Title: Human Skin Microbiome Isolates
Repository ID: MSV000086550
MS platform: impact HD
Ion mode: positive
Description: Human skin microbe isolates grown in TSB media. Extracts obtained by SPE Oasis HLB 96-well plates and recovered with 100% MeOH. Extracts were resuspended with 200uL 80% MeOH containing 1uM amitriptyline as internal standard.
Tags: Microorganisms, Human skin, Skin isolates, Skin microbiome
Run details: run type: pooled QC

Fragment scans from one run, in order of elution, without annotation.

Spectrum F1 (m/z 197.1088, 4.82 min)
peakList = [(70.030, 50), (72.047, 11), (72.901, 5), (98.029, 35), (98.944, 19), (100.044, 8), (123.065, 5), (124.085, 43), (132.933, 13), (137.046, 10), (141.113, 5), (150.946, 7), (152.083, 9), (153.041, 11), (154.050, 100), (155.054, 7), (169.111, 36), (180.081, 9), (195.093, 5), (197.108, 26)]

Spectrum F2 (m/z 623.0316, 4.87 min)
peakList = [(269.923, 7), (287.935, 5), (289.930, 9), (290.914, 5), (291.925, 5), (331.943, 14), (333.939, 5), (351.950, 10), (353.947, 6), (373.956, 6), (393.963, 28), (395.959, 5), (413.970, 18), (415.965, 15), (455.982, 23), (457.978, 6), (475.989, 23), (477.985, 40), (540.004, 100), (541.007, 9), (558.014, 35), (623.031, 88)]

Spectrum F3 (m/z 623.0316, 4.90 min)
peakList = [(287.935, 4), (289.931, 8), (290.914, 4), (291.927, 4), (309.940, 4), (329.948, 4), (331.943, 13), (333.940, 5), (351.951, 9), (353.944, 4), (373.957, 5), (393.964, 23), (413.970, 16), (415.966, 14), (455.982, 19), (457.978, 6), (475.989, 22), (477.985, 38), (540.004, 100), (541.007, 9), (558.015, 33), (623.032, 85)]

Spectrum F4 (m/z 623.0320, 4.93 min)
peakList = [(125.964, 5), (287.935, 5), (289.931, 9), (291.927, 5), (329.947, 4), (331.944, 13), (333.941, 4), (351.951, 9), (353.946, 5), (373.955, 5), (393.963, 27), (395.961, 5), (413.970, 15), (415.966, 15), (455.983, 21), (457.979, 7), (475.989, 25), (477.985, 39), (540.004, 100), (541.005, 11), (558.015, 31), (623.032, 89)]

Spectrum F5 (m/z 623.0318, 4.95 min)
peakList = [(269.922, 6), (287.935, 5), (289.931, 10), (290.914, 4), (291.926, 4), (329.948, 4), (331.943, 13), (351.952, 9), (353.946, 5), (373.957, 4), (393.963, 26), (395.958, 4), (413.970, 16), (415.966, 14), (455.983, 23), (457.978, 6), (475.990, 25), (477.985, 38), (540.004, 100), (541.006, 9), (558.015, 34), (623.032, 81)]

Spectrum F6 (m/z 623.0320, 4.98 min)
peakList = [(269.922, 5), (287.934, 5), (289.930, 7), (290.913, 5), (291.926, 5), (329.948, 5), (331.944, 14), (333.939, 5), (351.951, 9), (353.947, 5), (373.955, 6), (393.963, 27), (413.970, 17), (415.966, 15), (455.983, 19), (457.979, 7), (475.989, 26), (477.985, 37), (540.004, 100), (541.008, 8), (558.014, 35), (623.032, 80)]

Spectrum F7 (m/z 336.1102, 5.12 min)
peakList = [(95.054, 5), (130.977, 12), (308.074, 15), (336.109, 100)]

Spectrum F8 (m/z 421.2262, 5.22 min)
peakList = [(98.945, 20), (112.960, 12), (123.019, 11), (130.975, 100), (146.959, 15), (148.988, 56), (167.000, 35), (211.125, 19), (221.038, 25), (321.137, 21), (333.945, 13), (393.969, 15), (421.228, 13)]

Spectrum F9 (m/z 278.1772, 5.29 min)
peakList = [(91.023, 13), (105.041, 24), (115.026, 5), (117.042, 17), (121.001, 6), (130.975, 4), (148.999, 100), (150.002, 10), (155.061, 8), (178.056, 8), (179.063, 4), (191.065, 24), (192.072, 10), (193.079, 5), (201.029, 3), (203.064, 7), (204.072, 8), (205.082, 11), (213.099, 3), (218.092, 13), (233.115, 19), (278.176, 4)]

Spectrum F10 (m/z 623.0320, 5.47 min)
peakList = [(125.964, 4), (269.925, 6), (287.935, 6), (289.930, 8), (290.914, 6), (291.926, 5), (311.936, 5), (329.946, 5), (331.944, 15), (351.952, 12), (393.963, 28), (395.960, 4), (413.971, 15), (415.966, 18), (455.983, 22), (457.979, 8), (475.990, 26), (477.984, 40), (540.003, 100), (541.006, 9), (558.015, 32), (623.032, 87)]

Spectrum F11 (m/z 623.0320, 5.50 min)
peakList = [(289.931, 7), (290.914, 6), (329.947, 4), (331.944, 14), (351.950, 9), (352.935, 4), (353.946, 5), (373.957, 6), (391.968, 4), (393.963, 24), (395.960, 4), (413.970, 16), (415.966, 15), (455.982, 18), (457.978, 6), (475.990, 22), (477.985, 41), (478.983, 5), (540.004, 100), (541.007, 9), (558.016, 34), (623.031, 85)]

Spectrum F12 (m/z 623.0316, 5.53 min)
peakList = [(125.965, 6), (269.922, 7), (289.931, 9), (290.914, 6), (291.926, 5), (329.948, 5), (331.943, 15), (333.939, 5), (351.949, 10), (353.949, 6), (373.957, 5), (393.963, 23), (413.970, 17), (415.966, 15), (455.982, 21), (457.978, 7), (475.990, 27), (477.985, 39), (540.004, 100), (541.008, 10), (558.014, 36), (623.032, 94)]

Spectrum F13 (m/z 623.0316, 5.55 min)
peakList = [(125.964, 6), (269.922, 5), (289.931, 8), (290.915, 5), (291.926, 5), (329.947, 5), (331.943, 13), (351.951, 10), (353.947, 5), (373.954, 5), (393.963, 24), (413.970, 17), (415.966, 16), (455.981, 20), (457.979, 7), (475.988, 23), (477.985, 37), (478.982, 4), (540.004, 100), (541.005, 10), (558.016, 29), (623.032, 83)]

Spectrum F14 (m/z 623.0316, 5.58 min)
peakList = [(125.965, 5), (269.923, 5), (287.933, 5), (289.931, 8), (290.914, 5), (311.936, 5), (329.947, 5), (331.943, 13), (351.951, 10), (353.946, 5), (373.955, 4), (393.963, 24), (413.970, 18), (415.966, 14), (455.982, 21), (457.977, 7), (475.990, 23), (477.986, 37), (540.003, 100), (541.007, 8), (558.015, 31), (623.031, 84)]

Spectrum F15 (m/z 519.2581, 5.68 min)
peakList = [(251.030, 5), (307.098, 8), (308.100, 3), (363.163, 11), (364.167, 2), (419.221, 1), (519.257, 100)]

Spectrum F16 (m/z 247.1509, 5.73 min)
peakList = [(70.031, 5), (83.028, 5), (107.032, 7), (120.053, 23), (121.057, 6), (124.060, 100), (148.061, 26), (154.050, 14), (165.090, 9)]

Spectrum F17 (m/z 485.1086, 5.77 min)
peakList = [(301.048, 5), (485.108, 100)]

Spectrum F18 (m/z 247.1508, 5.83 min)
peakList = [(98.029, 8), (107.030, 9), (120.053, 16), (124.060, 100), (137.044, 5), (148.062, 13), (154.048, 12), (165.091, 7)]

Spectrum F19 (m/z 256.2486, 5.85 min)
peakList = [(83.052, 5), (88.045, 7), (102.061, 12), (130.093, 5), (158.129, 4), (256.247, 100)]

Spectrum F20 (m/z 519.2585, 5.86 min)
peakList = [(197.059, 5), (307.097, 7), (363.158, 8), (519.258, 100)]

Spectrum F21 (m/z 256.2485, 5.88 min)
peakList = [(88.045, 17), (100.047, 4), (102.060, 9), (116.079, 4), (148.986, 4), (256.248, 100)]

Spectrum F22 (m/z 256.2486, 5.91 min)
peakList = [(74.027, 4), (83.053, 5), (88.043, 13), (97.072, 4), (102.060, 13), (116.079, 7), (121.075, 5), (130.095, 8), (256.249, 100)]

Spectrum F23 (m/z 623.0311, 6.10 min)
peakList = [(125.964, 5), (287.933, 5), (289.932, 6), (290.915, 6), (311.936, 5), (331.943, 14), (333.940, 4), (351.951, 12), (353.948, 5), (373.957, 4), (393.963, 25), (395.961, 5), (413.970, 13), (415.967, 16), (455.982, 22), (457.979, 6), (475.988, 25), (477.984, 41), (540.004, 100), (541.003, 8), (558.015, 37), (623.032, 90)]

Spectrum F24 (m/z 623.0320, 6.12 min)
peakList = [(269.923, 6), (287.934, 5), (289.931, 8), (290.914, 6), (291.926, 5), (331.944, 14), (333.939, 4), (351.950, 10), (353.946, 4), (391.969, 4), (393.964, 27), (395.960, 6), (413.971, 17), (415.966, 14), (455.983, 23), (457.980, 7), (475.990, 23), (477.985, 41), (540.003, 100), (541.008, 9), (558.015, 32), (623.032, 90)]

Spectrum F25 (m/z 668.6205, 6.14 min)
peakList = [(283.249, 97), (284.250, 19), (311.284, 100), (312.285, 25), (666.648, 8), (668.615, 24)]

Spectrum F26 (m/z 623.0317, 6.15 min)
peakList = [(269.923, 6), (287.934, 5), (289.931, 10), (291.925, 7), (311.937, 5), (329.947, 7), (331.943, 14), (351.950, 9), (353.946, 6), (373.955, 5), (393.963, 25), (395.957, 6), (413.968, 16), (415.965, 15), (455.981, 21), (457.978, 7), (475.989, 24), (477.984, 40), (540.003, 100), (541.007, 10), (558.014, 33), (623.031, 88)]

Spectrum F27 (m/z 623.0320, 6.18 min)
peakList = [(269.923, 6), (287.935, 4), (289.931, 8), (290.915, 7), (291.926, 6), (331.943, 14), (333.940, 5), (351.951, 12), (353.948, 6), (373.957, 4), (393.963, 23), (413.971, 17), (415.966, 14), (455.982, 21), (457.978, 8), (475.991, 20), (477.984, 36), (540.003, 100), (541.006, 9), (558.016, 32), (559.019, 4), (623.031, 88)]

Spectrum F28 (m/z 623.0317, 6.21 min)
peakList = [(125.965, 5), (269.923, 4), (274.919, 4), (287.934, 5), (289.930, 5), (329.947, 4), (331.943, 12), (333.939, 4), (351.950, 8), (353.948, 5), (373.957, 4), (393.963, 22), (413.971, 14), (415.966, 12), (455.982, 17), (457.977, 5), (475.989, 21), (477.985, 37), (540.003, 100), (541.006, 7), (558.014, 30), (623.031, 84)]

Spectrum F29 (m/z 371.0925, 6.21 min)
peakList = [(73.013, 15), (149.022, 16), (167.034, 6), (225.027, 12), (250.957, 6), (265.006, 6), (266.985, 39), (267.986, 10), (268.966, 25), (269.962, 14), (281.038, 12), (283.018, 18), (284.996, 100), (285.998, 30), (286.996, 17), (299.051, 30), (300.049, 13), (301.051, 6), (303.009, 13), (368.414, 28), (369.421, 13)]

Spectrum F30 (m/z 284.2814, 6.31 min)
peakList = [(69.036, 6), (81.037, 5), (88.044, 18), (95.055, 4), (102.061, 13), (284.281, 100)]

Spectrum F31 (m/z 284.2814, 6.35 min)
peakList = [(67.018, 6), (69.035, 6), (95.052, 5), (102.060, 11), (116.077, 5), (144.114, 8), (284.281, 100)]

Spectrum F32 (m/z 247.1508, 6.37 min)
peakList = [(83.027, 3), (107.031, 7), (120.053, 10), (121.060, 3), (124.060, 100), (148.062, 30), (154.049, 4), (165.090, 17), (189.092, 4)]

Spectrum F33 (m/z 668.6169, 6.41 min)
peakList = [(281.236, 5), (283.250, 100), (284.251, 14), (309.265, 7), (311.283, 79), (312.285, 27), (665.446, 3), (668.619, 28)]

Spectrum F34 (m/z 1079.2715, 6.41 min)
peakList = [(223.062, 4), (356.065, 7), (1077.270, 100), (1079.267, 79)]

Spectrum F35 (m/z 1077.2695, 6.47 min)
peakList = [(223.049, 4), (299.049, 8), (341.008, 5), (355.061, 12), (356.063, 8), (357.060, 4), (359.013, 3), (371.097, 8), (372.092, 5), (430.085, 4), (431.084, 4), (1077.269, 100)]

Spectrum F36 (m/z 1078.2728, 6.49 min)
peakList = [(223.044, 4), (355.058, 8), (357.056, 5), (1078.272, 100)]

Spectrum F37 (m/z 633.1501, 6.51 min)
peakList = [(357.057, 3), (630.499, 3), (631.451, 4), (631.497, 3), (633.148, 100)]

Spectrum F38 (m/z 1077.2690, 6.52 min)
peakList = [(284.991, 5), (300.047, 3), (355.061, 14), (356.060, 9), (357.062, 5), (359.014, 5), (361.021, 4), (371.094, 8), (373.093, 4), (429.078, 4), (430.073, 5), (431.074, 5), (523.466, 3), (1077.270, 100)]

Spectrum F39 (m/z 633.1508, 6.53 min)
peakList = [(177.067, 1), (184.870, 1), (225.023, 2), (266.984, 1), (268.979, 1), (285.005, 1), (286.995, 1), (300.054, 1), (355.064, 1), (356.062, 1), (357.058, 3), (631.455, 2), (633.150, 100)]

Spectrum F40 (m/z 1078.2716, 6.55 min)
peakList = [(301.050, 4), (355.060, 6), (356.065, 5), (357.053, 5), (359.025, 5), (371.093, 4), (372.090, 4), (431.082, 5), (447.109, 3), (1078.270, 100)]

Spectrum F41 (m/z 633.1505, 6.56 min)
peakList = [(149.021, 1), (184.867, 1), (223.042, 1), (224.045, 1), (227.019, 1), (284.993, 2), (299.053, 1), (300.047, 1), (301.048, 2), (355.060, 3), (356.063, 1), (357.060, 4), (358.052, 1), (361.013, 1), (371.090, 1), (373.087, 1), (431.079, 1), (629.477, 1), (631.452, 1), (631.490, 1), (631.562, 1), (633.151, 100)]

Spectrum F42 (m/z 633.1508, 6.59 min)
peakList = [(73.013, 2), (197.058, 1), (223.047, 2), (224.047, 2), (225.032, 1), (284.995, 2), (286.996, 1), (299.055, 1), (300.051, 1), (301.049, 3), (343.012, 1), (355.063, 2), (356.067, 2), (357.058, 4), (358.055, 1), (359.022, 1), (361.016, 1), (373.091, 1), (375.070, 1), (630.417, 1), (631.331, 1), (633.150, 100)]

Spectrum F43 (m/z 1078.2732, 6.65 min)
peakList = [(223.050, 5), (225.022, 2), (299.050, 5), (355.062, 10), (356.060, 10), (357.060, 11), (358.057, 3), (359.022, 7), (361.013, 2), (362.021, 2), (372.096, 5), (373.099, 2), (429.089, 3), (431.083, 3), (1078.272, 100)]

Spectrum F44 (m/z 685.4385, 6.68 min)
peakList = [(175.016, 4), (184.869, 5), (283.253, 7), (297.265, 15), (298.269, 4), (311.280, 13), (312.286, 4), (682.633, 7), (683.452, 4), (685.438, 100)]

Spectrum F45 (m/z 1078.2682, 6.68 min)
peakList = [(223.044, 3), (299.047, 3), (301.046, 3), (355.057, 12), (356.062, 7), (357.058, 7), (358.056, 2), (371.097, 5), (372.092, 6), (430.084, 3), (447.110, 3), (1078.271, 100)]

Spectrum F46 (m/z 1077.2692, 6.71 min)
peakList = [(167.033, 3), (225.023, 5), (281.041, 6), (299.058, 5), (355.060, 20), (356.063, 7), (357.059, 8), (359.013, 6), (360.024, 4), (361.022, 3), (371.090, 8), (372.095, 4), (373.087, 6), (374.092, 4), (415.030, 3), (429.086, 4), (430.081, 3), (431.084, 4), (445.110, 3), (446.107, 2), (447.114, 2), (1077.269, 100)]

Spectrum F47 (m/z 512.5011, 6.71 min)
peakList = [(179.082, 6), (184.867, 7), (228.216, 6), (229.215, 6), (237.088, 6), (256.249, 100), (257.249, 17), (274.263, 5), (283.249, 100), (284.256, 16), (509.264, 6), (509.307, 6), (510.262, 6), (510.339, 9), (512.499, 62)]

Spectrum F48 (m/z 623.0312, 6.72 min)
peakList = [(269.923, 5), (287.935, 5), (289.930, 9), (290.915, 5), (311.935, 5), (329.948, 6), (331.942, 13), (333.939, 6), (351.950, 11), (353.947, 7), (373.957, 6), (393.964, 28), (413.970, 16), (415.965, 17), (455.982, 23), (457.977, 8), (475.990, 25), (477.984, 43), (540.004, 100), (541.006, 11), (558.015, 36), (623.032, 93)]

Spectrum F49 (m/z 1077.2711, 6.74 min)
peakList = [(149.018, 2), (281.039, 4), (284.995, 2), (299.049, 7), (300.051, 3), (341.000, 3), (355.062, 26), (356.061, 10), (357.062, 11), (359.019, 7), (360.021, 3), (361.016, 8), (371.089, 8), (372.090, 7), (373.091, 5), (374.072, 3), (416.028, 3), (429.083, 5), (430.081, 3), (445.122, 3), (446.111, 3), (1077.272, 100)]

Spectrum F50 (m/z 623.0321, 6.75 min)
peakList = [(287.934, 5), (289.931, 8), (290.914, 5), (291.926, 5), (331.944, 15), (333.941, 6), (351.950, 8), (353.948, 6), (373.955, 6), (393.963, 25), (395.961, 5), (413.971, 16), (415.967, 14), (455.983, 19), (457.977, 7), (475.990, 20), (477.985, 39), (478.984, 5), (540.004, 100), (541.007, 10), (558.016, 34), (623.033, 89)]

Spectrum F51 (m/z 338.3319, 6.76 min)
peakList = [(69.033, 12), (83.052, 19), (86.029, 6), (95.054, 6), (97.069, 8), (100.045, 7), (107.054, 12), (109.072, 7), (111.050, 7), (114.061, 6), (121.074, 16), (125.068, 6), (135.090, 11), (149.108, 7), (163.126, 11), (256.248, 9), (303.290, 12), (308.079, 8), (321.307, 6), (336.109, 100), (336.179, 6), (338.331, 11)]

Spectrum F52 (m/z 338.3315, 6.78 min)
peakList = [(71.052, 10), (81.037, 15), (83.053, 17), (93.036, 11), (95.057, 11), (97.034, 12), (97.070, 15), (107.055, 17), (109.072, 12), (111.050, 17), (111.090, 12), (114.063, 11), (121.075, 18), (125.069, 15), (128.080, 9), (135.089, 21), (149.109, 25), (209.060, 9), (303.293, 8), (308.075, 12), (336.111, 100), (338.330, 9)]

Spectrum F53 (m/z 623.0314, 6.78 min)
peakList = [(269.923, 5), (287.936, 4), (289.932, 9), (290.914, 5), (331.945, 11), (333.939, 4), (351.951, 7), (352.937, 4), (353.947, 5), (373.956, 5), (393.963, 23), (413.970, 15), (415.965, 12), (455.983, 20), (457.979, 7), (475.991, 20), (477.985, 36), (478.983, 5), (540.004, 100), (541.005, 11), (558.015, 36), (623.031, 93)]

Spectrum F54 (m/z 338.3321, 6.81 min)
peakList = [(71.051, 8), (83.053, 19), (93.039, 17), (95.054, 12), (97.034, 12), (97.070, 22), (100.047, 8), (107.056, 14), (109.070, 14), (114.063, 9), (121.073, 19), (125.069, 10), (128.082, 12), (135.089, 24), (149.108, 8), (163.125, 10), (296.322, 9), (308.077, 9), (321.303, 8), (336.111, 100), (336.182, 8), (338.331, 9)]

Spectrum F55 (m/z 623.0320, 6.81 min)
peakList = [(125.964, 5), (269.923, 5), (287.933, 4), (289.931, 6), (291.925, 5), (329.948, 5), (331.944, 14), (351.950, 9), (353.947, 5), (373.956, 5), (393.963, 21), (395.957, 6), (413.970, 13), (415.965, 14), (455.984, 20), (457.978, 6), (475.989, 19), (477.985, 37), (540.004, 100), (541.007, 8), (558.016, 29), (623.032, 89)]

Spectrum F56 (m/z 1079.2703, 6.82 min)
peakList = [(299.055, 5), (300.052, 2), (355.061, 3), (356.058, 4), (357.060, 9), (359.022, 3), (359.055, 2), (371.093, 2), (372.094, 3), (418.029, 2), (429.083, 4), (1077.271, 100), (1079.272, 93)]

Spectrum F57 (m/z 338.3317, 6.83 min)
peakList = [(69.036, 7), (81.037, 7), (83.053, 19), (91.024, 7), (93.038, 10), (95.055, 17), (97.034, 12), (97.070, 12), (107.058, 9), (109.071, 7), (111.054, 14), (111.088, 9), (114.064, 12), (121.074, 24), (123.088, 8), (128.080, 8), (135.091, 23), (149.108, 13), (153.103, 8), (163.125, 9), (336.110, 100), (338.331, 14)]

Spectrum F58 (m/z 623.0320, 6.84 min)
peakList = [(269.922, 4), (287.935, 6), (289.930, 5), (290.914, 5), (291.927, 4), (329.946, 5), (331.943, 12), (333.939, 4), (351.951, 11), (353.944, 6), (393.963, 21), (395.962, 5), (413.971, 14), (415.965, 15), (455.982, 21), (457.978, 5), (475.990, 25), (477.985, 41), (540.004, 100), (541.008, 9), (558.015, 32), (623.031, 91)]

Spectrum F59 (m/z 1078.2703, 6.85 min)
peakList = [(223.043, 4), (225.026, 3), (284.996, 5), (285.997, 3), (299.051, 10), (300.048, 4), (341.006, 4), (355.060, 20), (356.059, 11), (357.057, 11), (358.061, 3), (359.020, 7), (360.022, 5), (361.016, 6), (371.091, 10), (372.094, 5), (373.084, 5), (429.081, 5), (430.081, 3), (431.078, 6), (432.083, 3), (1078.270, 100)]

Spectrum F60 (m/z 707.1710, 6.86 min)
peakList = [(184.868, 2), (209.063, 2), (301.050, 2), (311.286, 2), (355.059, 2), (356.062, 2), (551.323, 2), (704.498, 1), (705.500, 1), (707.171, 100)]

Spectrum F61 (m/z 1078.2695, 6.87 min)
peakList = [(223.048, 5), (281.036, 3), (284.997, 2), (285.997, 2), (299.050, 7), (300.050, 3), (301.043, 2), (355.064, 11), (356.062, 10), (357.058, 9), (358.059, 2), (359.022, 7), (360.026, 4), (361.018, 3), (362.016, 3), (371.090, 8), (373.085, 7), (374.093, 3), (429.084, 4), (430.089, 4), (431.080, 5), (1078.270, 100)]

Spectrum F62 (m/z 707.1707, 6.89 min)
peakList = [(149.018, 1), (184.870, 1), (225.031, 1), (230.923, 1), (284.805, 1), (284.996, 1), (299.045, 1), (301.049, 2), (311.282, 1), (345.175, 1), (355.058, 2), (356.059, 2), (357.057, 3), (359.019, 1), (361.022, 2), (495.267, 1), (607.393, 2), (703.574, 1), (705.375, 2), (705.460, 1), (705.503, 1), (707.169, 100)]

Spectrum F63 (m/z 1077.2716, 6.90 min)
peakList = [(167.033, 4), (223.048, 4), (297.072, 4), (299.049, 17), (300.049, 7), (301.050, 4), (355.060, 40), (356.060, 25), (357.059, 14), (358.061, 5), (359.017, 11), (360.017, 7), (361.018, 5), (371.091, 14), (372.093, 8), (373.087, 10), (429.087, 7), (430.084, 6), (431.081, 6), (445.116, 5), (446.120, 4), (1077.271, 100)]
